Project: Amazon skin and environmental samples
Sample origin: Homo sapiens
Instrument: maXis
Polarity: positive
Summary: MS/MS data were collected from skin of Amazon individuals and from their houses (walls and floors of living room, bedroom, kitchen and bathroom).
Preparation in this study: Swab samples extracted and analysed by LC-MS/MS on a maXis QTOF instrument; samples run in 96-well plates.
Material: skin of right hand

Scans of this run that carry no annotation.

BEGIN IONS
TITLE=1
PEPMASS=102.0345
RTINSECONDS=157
88.023 100
79.019 89
97.030 83
88.002 58
91.028 50
82.023 44
END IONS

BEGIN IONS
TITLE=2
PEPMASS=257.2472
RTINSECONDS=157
257.245 100
85.100 22
107.087 20
225.140 16
117.094 15
198.037 14
203.097 14
236.043 14
215.080 13
97.102 13
END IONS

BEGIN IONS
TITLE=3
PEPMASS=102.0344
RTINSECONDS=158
79.018 100
88.025 86
100.034 30
97.028 26
END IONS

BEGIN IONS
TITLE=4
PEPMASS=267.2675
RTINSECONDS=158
85.106 100
209.120 97
101.128 91
99.119 90
256.177 80
109.100 76
165.090 76
189.120 75
101.062 71
267.268 70
END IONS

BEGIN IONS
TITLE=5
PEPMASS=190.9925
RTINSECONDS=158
167.976 100
149.964 71
87.044 48
130.090 39
136.947 39
151.989 33
159.054 33
150.966 30
174.130 30
168.977 28
END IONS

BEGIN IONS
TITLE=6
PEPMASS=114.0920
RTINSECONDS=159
114.092 100
97.065 13
END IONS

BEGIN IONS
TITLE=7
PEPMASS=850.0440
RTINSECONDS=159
808.006 100
850.035 43
347.231 29
550.026 27
185.098 27
223.104 25
735.067 25
318.951 24
207.137 24
225.931 23
END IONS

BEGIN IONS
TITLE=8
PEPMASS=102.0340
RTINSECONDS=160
79.018 100
88.024 87
87.931 3
END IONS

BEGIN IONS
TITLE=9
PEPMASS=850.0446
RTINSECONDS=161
808.004 100
850.037 35
161.094 32
680.526 22
258.937 21
639.176 20
675.989 20
809.001 19
301.204 18
191.064 18
END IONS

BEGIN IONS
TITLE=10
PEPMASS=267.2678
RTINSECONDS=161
186.113 100
231.137 71
220.142 70
243.133 65
165.919 63
227.953 61
141.091 58
228.040 58
208.016 55
174.094 51
END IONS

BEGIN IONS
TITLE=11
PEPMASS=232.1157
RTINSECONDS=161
172.098 100
86.063 54
187.132 52
108.091 48
170.119 46
95.049 46
130.086 46
192.934 46
162.029 43
144.993 41
END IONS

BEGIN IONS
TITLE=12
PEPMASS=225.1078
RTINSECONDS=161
181.049 100
225.104 70
176.080 44
223.040 41
159.971 39
207.139 38
192.038 36
153.091 35
163.035 35
169.091 35
END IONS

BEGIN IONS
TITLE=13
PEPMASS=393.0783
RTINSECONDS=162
393.078 100
231.027 35
227.188 20
97.030 18
173.077 17
232.025 17
185.044 16
350.156 16
167.035 15
167.068 15
END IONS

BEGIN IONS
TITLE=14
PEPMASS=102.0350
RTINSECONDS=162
79.020 100
88.022 84
83.967 24
97.030 9
END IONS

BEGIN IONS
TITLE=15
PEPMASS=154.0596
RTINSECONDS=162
154.058 100
135.097 71
136.078 70
93.073 59
95.084 59
109.046 54
135.997 51
78.998 49
109.102 48
126.043 41
END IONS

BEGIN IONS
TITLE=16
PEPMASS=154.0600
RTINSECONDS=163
154.061 100
98.977 93
143.058 93
85.063 84
95.084 81
134.984 80
93.035 79
81.068 74
142.056 72
129.038 70
END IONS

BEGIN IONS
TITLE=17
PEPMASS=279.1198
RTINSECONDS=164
279.118 100
233.169 25
131.083 25
277.182 24
191.102 22
258.080 22
177.121 20
198.090 20
222.113 20
158.079 20
END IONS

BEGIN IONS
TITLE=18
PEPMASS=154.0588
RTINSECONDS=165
154.060 100
127.038 86
138.047 55
113.060 50
101.040 44
95.088 42
86.080 42
109.102 41
93.032 40
148.056 40
END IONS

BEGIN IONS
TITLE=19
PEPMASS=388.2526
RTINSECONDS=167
371.226 100
388.258 54
89.061 25
133.087 21
255.087 19
181.053 16
226.069 16
111.076 15
134.091 15
221.075 15
END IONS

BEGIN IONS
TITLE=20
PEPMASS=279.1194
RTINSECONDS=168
279.121 100
120.082 28
101.028 22
86.099 21
204.081 21
195.039 20
149.023 19
206.114 18
221.080 18
259.171 18
END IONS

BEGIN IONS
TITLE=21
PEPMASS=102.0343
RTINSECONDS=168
79.019 100
88.023 48
75.010 27
100.032 26
82.032 24
84.957 16
END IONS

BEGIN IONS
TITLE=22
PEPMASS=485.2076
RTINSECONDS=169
254.099 100
172.098 66
255.109 16
194.080 13
173.102 13
482.263 13
267.156 12
239.089 11
253.151 10
87.044 9
END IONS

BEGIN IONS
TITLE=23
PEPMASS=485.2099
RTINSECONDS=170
254.100 100
172.097 57
255.104 32
173.098 23
267.123 16
252.124 15
310.196 14
267.156 13
87.043 13
179.108 13
END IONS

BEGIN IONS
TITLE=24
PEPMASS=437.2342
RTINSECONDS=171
437.236 100
247.058 17
245.042 8
179.065 6
427.713 6
329.092 6
286.991 6
201.110 6
243.087 5
316.159 5
END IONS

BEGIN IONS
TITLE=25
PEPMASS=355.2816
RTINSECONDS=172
355.280 100
280.988 26
276.166 21
319.185 21
200.130 21
202.103 21
181.050 21
326.059 20
197.107 19
252.061 19
END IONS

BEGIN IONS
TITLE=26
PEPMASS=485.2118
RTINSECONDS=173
254.100 100
172.098 74
255.101 51
267.156 45
147.047 38
272.131 38
482.285 38
192.079 33
171.970 30
130.086 27
END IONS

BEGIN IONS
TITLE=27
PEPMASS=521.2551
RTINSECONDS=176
521.255 100
498.490 10
507.508 7
259.933 7
267.162 6
503.303 6
133.086 6
307.118 5
406.150 4
185.017 4
END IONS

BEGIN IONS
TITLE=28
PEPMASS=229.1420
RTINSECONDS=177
229.140 100
212.971 15
163.950 14
125.063 13
211.064 13
213.104 13
165.093 12
130.082 12
195.111 11
171.085 10
END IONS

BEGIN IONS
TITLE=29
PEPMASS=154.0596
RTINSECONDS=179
154.060 100
127.036 28
143.018 12
136.078 11
136.053 10
109.100 10
141.051 10
129.043 10
134.015 9
123.046 8
END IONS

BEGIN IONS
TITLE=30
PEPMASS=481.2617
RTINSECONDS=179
481.264 100
267.158 25
355.732 20
253.129 19
240.099 17
131.084 17
292.157 17
339.173 16
410.168 15
250.145 14
END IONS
